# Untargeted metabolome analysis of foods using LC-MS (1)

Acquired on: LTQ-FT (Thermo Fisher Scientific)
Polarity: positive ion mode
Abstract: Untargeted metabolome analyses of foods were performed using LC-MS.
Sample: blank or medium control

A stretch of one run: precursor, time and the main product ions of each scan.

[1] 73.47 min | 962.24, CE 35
    x=860.43; ab=1000

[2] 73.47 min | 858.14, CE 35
    x=353.97; ab=156
    x=606.06; ab=1000
    x=727.21; ab=689
    x=752.47; ab=91
    x=858.16; ab=289

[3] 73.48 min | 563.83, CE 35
    x=256.92; ab=147
    x=296.51; ab=1000
    x=357.43; ab=397
    x=409.20; ab=366
    x=476.50; ab=747
    x=502.24; ab=257

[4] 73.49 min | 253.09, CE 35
    x=107.00; ab=5
    x=128.96; ab=20
    x=150.99; ab=148
    x=151.99; ab=66
    x=153.00; ab=7
    x=169.05; ab=6
    x=178.94; ab=7
    x=197.07; ab=10
    x=198.20; ab=8
    x=207.14; ab=9
    x=223.09; ab=6
    x=225.23; ab=37
    x=226.08; ab=9
    x=237.96; ab=49
    x=239.12; ab=26
    x=253.10; ab=1000

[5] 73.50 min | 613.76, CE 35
    x=257.43; ab=476
    x=455.21; ab=334
    x=486.72; ab=1000
    x=596.75; ab=578

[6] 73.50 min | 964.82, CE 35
    x=946.41; ab=1000
    x=965.12; ab=449

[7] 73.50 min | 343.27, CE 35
    x=165.21; ab=21
    x=186.11; ab=28
    x=247.35; ab=27
    x=307.23; ab=61
    x=315.55; ab=25
    x=325.27; ab=1000

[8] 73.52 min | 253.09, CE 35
    x=128.95; ab=14
    x=150.99; ab=188
    x=152.03; ab=27
    x=179.19; ab=6
    x=183.02; ab=5
    x=197.17; ab=7
    x=225.18; ab=15
    x=226.15; ab=9
    x=238.16; ab=32
    x=239.21; ab=17
    x=253.13; ab=1000

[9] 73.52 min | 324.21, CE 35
    x=268.23; ab=1000

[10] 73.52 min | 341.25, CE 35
    x=123.01; ab=49
    x=143.02; ab=31
    x=175.27; ab=60
    x=177.98; ab=26
    x=191.20; ab=27
    x=247.44; ab=50
    x=305.41; ab=64
    x=308.66; ab=30
    x=323.20; ab=1000
    x=341.16; ab=92

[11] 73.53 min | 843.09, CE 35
    x=274.97; ab=819
    x=590.25; ab=758
    x=689.36; ab=366
    x=798.69; ab=124
    x=800.27; ab=455
    x=811.16; ab=1000

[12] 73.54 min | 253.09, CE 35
    x=122.94; ab=7
    x=129.10; ab=25
    x=141.18; ab=7
    x=151.01; ab=220
    x=151.92; ab=100
    x=152.99; ab=10
    x=158.13; ab=11
    x=167.13; ab=12
    x=184.91; ab=8
    x=197.17; ab=13
    x=223.96; ab=19
    x=225.12; ab=18
    x=226.18; ab=43
    x=227.07; ab=11
    x=236.16; ab=10
    x=238.19; ab=32
    x=239.11; ab=19
    x=253.13; ab=1000
